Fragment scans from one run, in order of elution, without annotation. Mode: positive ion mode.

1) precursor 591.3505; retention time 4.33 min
(105.0532,1); (105.0706,6); (106.0607,1); (117.0713,6); (129.0713,1); (141.0778,1); (155.0797,2); (179.0893,2); (191.0879,6); (205.0984,3); (218.1117,1); (223.0639,2); (231.1185,3); (233.1327,22); (234.1372,6); (278.1898,100); (279.1923,24); (280.1963,2); (318.9199,1); (351.0964,1); (414.9534,1); (423.9741,1)

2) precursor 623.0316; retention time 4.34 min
(125.9922,4); (269.9355,4); (287.9476,5); (289.9435,7); (291.9375,4); (329.9570,4); (331.9544,12); (351.9606,8); (353.9539,5); (373.9609,4); (393.9703,24); (413.9756,14); (415.9719,13); (455.9882,19); (457.9822,8); (475.9939,25); (477.9890,39); (478.9842,4); (540.0062,100); (541.0100,10); (558.0167,34); (623.0323,90)

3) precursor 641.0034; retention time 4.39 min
(169.0157,5); (175.0161,5); (206.9155,4); (313.9220,4); (340.9234,5); (367.1233,4); (374.9338,5); (393.9618,4); (398.9287,5); (422.9107,5); (462.9317,5); (477.8275,4); (478.9990,4); (498.9393,4); (556.0406,4); (561.0086,4); (562.0033,5); (582.0144,7); (602.0211,100); (603.0297,15); (604.9391,5); (641.0014,13)

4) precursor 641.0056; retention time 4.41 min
(206.9697,5); (217.0140,6); (434.7673,6); (453.0515,6); (454.0550,5); (496.9069,7); (538.0067,8); (540.0018,10); (582.0330,16); (601.9454,6); (602.0231,100); (602.2731,7); (603.0292,14); (604.0419,15); (637.9764,5); (638.9636,12); (640.9978,21)

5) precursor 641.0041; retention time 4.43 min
(115.9574,3); (277.0561,4); (288.0172,5); (291.9549,4); (378.0624,4); (391.9771,3); (393.9669,3); (410.8894,5); (438.6519,4); (455.9461,4); (510.9873,3); (539.0381,4); (561.7549,4); (562.0086,5); (582.0084,10); (602.0247,100); (602.2284,4); (603.0102,8); (603.1968,3); (603.8433,4); (606.0270,4); (640.9956,6)

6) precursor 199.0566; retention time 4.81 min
(109.0678,12); (150.9552,16); (169.0362,12); (184.1121,100); (188.0464,16); (195.0618,12)

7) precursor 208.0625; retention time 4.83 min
(107.0455,48); (133.1013,100); (151.0257,57); (151.0754,46); (164.0784,47); (184.1084,87); (189.0208,48); (193.0816,55)

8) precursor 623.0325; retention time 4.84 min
(269.9350,4); (289.9440,6); (290.9285,4); (291.9376,4); (322.1062,5); (331.9537,12); (351.9604,8); (353.9529,4); (373.9615,4); (393.9703,21); (395.9678,4); (413.9763,13); (415.9718,14); (455.9890,20); (457.9827,6); (475.9938,25); (477.9898,37); (478.9898,5); (540.0067,100); (541.0103,13); (558.0175,34); (623.0322,96)

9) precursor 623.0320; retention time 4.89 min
(269.9352,5); (289.9428,9); (291.9379,4); (331.9518,13); (333.9484,5); (351.9570,9); (353.9546,5); (373.9641,5); (391.9750,4); (393.9709,25); (395.9665,4); (413.9772,15); (415.9725,13); (455.9873,21); (457.9832,7); (475.9931,23); (477.9885,41); (478.9844,5); (540.0056,100); (541.0069,12); (558.0169,33); (623.0322,81)

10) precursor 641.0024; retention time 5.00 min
(242.9301,8); (261.1098,8); (267.0258,7); (340.0272,7); (340.8874,9); (374.9983,8); (420.1465,9); (453.9169,7); (470.0261,7); (477.0061,7); (479.1323,7); (490.8066,8); (517.9933,9); (553.9991,7); (569.1075,9); (602.0219,100); (603.0202,8); (604.0429,11); (622.0249,14); (639.0463,7); (639.3400,7); (640.9944,18)

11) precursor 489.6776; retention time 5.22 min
(268.0980,26); (269.0987,6); (276.0901,3); (286.1069,9); (294.0989,3); (305.0779,6); (314.0876,12); (319.0958,12); (328.1018,39); (329.1052,3); (333.1117,63); (334.1086,8); (342.1180,100); (343.1176,9); (354.1258,3); (360.0772,4); (370.0938,2); (378.0891,3); (388.1059,12); (389.1078,2); (390.1006,4); (489.6808,10)

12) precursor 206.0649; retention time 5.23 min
(103.0102,52); (121.0136,36); (139.0295,34); (156.0865,50); (163.0354,51); (165.1056,60); (167.0469,34); (168.0924,34); (171.9725,43); (184.1102,100)

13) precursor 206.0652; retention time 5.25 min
(105.0696,45); (122.0347,41); (132.0642,43); (149.0531,55); (152.0323,43); (165.1108,53); (174.0356,51); (182.0638,55); (184.1129,100)

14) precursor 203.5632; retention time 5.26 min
(97.9908,61); (105.0033,57); (113.9652,54); (115.9993,55); (121.0155,62); (146.0814,56); (150.9774,63); (156.0844,84); (156.1693,89); (162.9978,63); (163.0994,55); (184.1106,100)

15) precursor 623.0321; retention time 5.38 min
(125.9924,5); (269.9368,4); (287.9467,5); (289.9418,7); (329.9577,5); (331.9539,13); (351.9596,10); (353.9555,6); (373.9637,5); (393.9702,24); (395.9631,5); (413.9746,15); (415.9700,16); (455.9869,21); (457.9834,7); (475.9936,24); (477.9892,41); (478.9874,5); (540.0061,100); (541.0094,12); (558.0165,35); (623.0329,85)

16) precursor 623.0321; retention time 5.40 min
(125.9918,5); (269.9365,6); (289.9445,8); (290.9265,5); (331.9524,13); (333.9473,5); (351.9593,8); (353.9533,4); (373.9640,4); (393.9688,24); (395.9673,5); (413.9765,15); (415.9732,14); (455.9844,20); (457.9780,6); (475.9921,22); (477.9883,42); (478.9887,5); (540.0047,100); (541.0051,11); (558.0156,31); (623.0302,93)

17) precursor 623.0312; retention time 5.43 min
(269.9378,5); (287.9464,5); (289.9438,7); (290.9272,5); (329.9587,4); (331.9524,15); (351.9595,11); (353.9550,5); (373.9618,5); (391.9744,4); (393.9698,21); (413.9761,14); (415.9727,14); (455.9867,19); (457.9811,7); (475.9933,24); (477.9894,40); (478.9840,5); (540.0054,100); (541.0079,13); (558.0161,32); (623.0325,88)

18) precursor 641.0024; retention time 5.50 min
(205.0807,14); (330.9904,18); (333.1864,17); (337.1243,26); (441.4375,16); (518.7078,14); (540.0104,15); (545.3538,16); (582.0177,25); (602.0244,100)

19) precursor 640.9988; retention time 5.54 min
(166.9305,18); (205.0195,24); (254.9175,26); (320.9937,26); (337.1167,24); (357.0931,28); (393.9648,19); (508.7150,17); (522.0011,26); (581.9846,19); (602.0255,100); (640.9993,53)

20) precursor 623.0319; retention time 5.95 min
(269.9354,5); (287.9460,5); (289.9423,6); (290.9262,5); (291.9379,4); (329.9583,5); (331.9537,12); (351.9574,9); (353.9553,5); (393.9695,27); (395.9697,5); (413.9755,16); (415.9697,15); (455.9865,22); (457.9837,7); (475.9926,27); (477.9892,41); (478.9905,4); (540.0056,100); (541.0106,12); (558.0159,35); (623.0315,94)

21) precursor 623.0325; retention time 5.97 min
(287.9474,5); (289.9423,7); (290.9264,6); (291.9376,4); (329.9530,4); (331.9541,10); (333.9468,4); (351.9598,9); (353.9562,5); (393.9695,23); (395.9667,4); (413.9760,16); (415.9718,14); (455.9855,21); (457.9808,5); (475.9929,22); (477.9896,41); (478.9875,4); (540.0059,100); (541.0090,12); (558.0157,36); (623.0312,98)

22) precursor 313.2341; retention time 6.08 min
(123.0858,5); (149.0540,5); (184.1081,5); (192.8965,5); (202.8862,6); (212.0806,5); (212.1041,11); (218.0540,5); (230.1391,4); (241.1038,5); (268.0958,100); (269.1026,30); (274.9114,5); (286.1100,25); (287.1179,4); (313.2330,8)

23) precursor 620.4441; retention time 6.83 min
(269.9369,5); (287.9464,3); (289.9442,6); (290.9264,4); (291.9390,4); (331.9536,9); (333.9495,4); (351.9617,7); (353.9514,5); (393.9696,20); (395.9655,3); (413.9769,13); (415.9723,12); (455.9856,17); (457.9850,4); (475.9948,20); (477.9883,37); (478.9873,6); (540.0049,100); (541.0149,6); (558.0162,32); (559.0220,4)

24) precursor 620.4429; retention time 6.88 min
(204.9747,4); (287.9455,5); (289.9432,7); (290.9291,5); (291.9368,4); (311.9435,4); (331.9556,8); (351.9636,6); (353.9583,4); (373.9650,4); (393.9703,20); (413.9760,14); (415.9706,11); (455.9873,18); (457.9861,6); (475.9931,21); (477.9902,38); (478.9850,6); (540.0062,100); (541.0124,10); (558.0197,33); (559.0179,5)

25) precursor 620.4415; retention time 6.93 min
(289.9460,4); (290.9238,5); (291.9391,5); (331.9515,12); (333.9500,4); (351.9598,8); (353.9547,5); (373.9631,4); (391.9735,3); (393.9718,19); (395.9666,6); (413.9749,18); (415.9710,14); (455.9900,20); (457.9854,5); (475.9919,22); (477.9901,40); (478.9857,3); (540.0056,100); (541.0103,9); (558.0164,29); (559.0200,4)

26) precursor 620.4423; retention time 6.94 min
(269.9367,4); (287.9451,4); (289.9442,7); (291.9397,7); (309.9493,4); (329.9599,5); (331.9529,13); (349.9634,4); (351.9596,11); (353.9543,5); (373.9587,5); (393.9677,21); (413.9757,12); (415.9716,16); (455.9872,18); (457.9828,6); (475.9916,21); (477.9899,40); (478.9845,5); (540.0058,100); (541.0068,10); (558.0165,37)

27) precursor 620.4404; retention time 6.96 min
(125.9920,4); (269.9362,6); (287.9471,5); (289.9433,8); (291.9440,4); (331.9519,10); (333.9481,4); (351.9604,8); (353.9560,5); (391.9704,4); (393.9687,20); (395.9703,4); (413.9764,16); (415.9707,14); (455.9852,20); (457.9846,6); (475.9949,23); (477.9875,43); (540.0049,100); (541.0109,12); (558.0165,34); (559.0187,4)

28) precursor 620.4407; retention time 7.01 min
(125.9917,5); (287.9508,4); (289.9414,7); (290.9299,4); (291.9376,4); (329.9612,4); (331.9524,12); (333.9466,4); (351.9595,8); (353.9557,5); (393.9697,19); (395.9646,6); (413.9767,14); (415.9717,13); (455.9884,19); (457.9795,5); (475.9937,21); (477.9881,40); (478.9815,5); (540.0060,100); (541.0074,10); (558.0165,31)

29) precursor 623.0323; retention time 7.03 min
(125.9914,4); (245.9363,4); (289.9408,7); (291.9373,5); (311.9466,4); (329.9608,4); (331.9518,12); (333.9491,5); (351.9588,8); (373.9634,4); (393.9683,26); (395.9676,4); (413.9764,15); (415.9716,15); (455.9883,18); (457.9834,7); (475.9935,21); (477.9883,42); (540.0049,100); (541.0079,13); (558.0159,36); (623.0319,81)

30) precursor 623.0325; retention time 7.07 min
(287.9481,5); (289.9446,8); (290.9262,4); (291.9371,5); (311.9463,4); (329.9562,5); (331.9545,13); (349.9670,5); (351.9571,9); (393.9701,27); (395.9648,4); (413.9757,16); (415.9700,17); (455.9865,22); (457.9822,9); (475.9901,24); (477.9879,47); (478.9824,6); (540.0052,100); (541.0092,12); (558.0174,31); (623.0311,85)

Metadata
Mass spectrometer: Q Exactive
Sample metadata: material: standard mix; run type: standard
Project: Coral Organelles
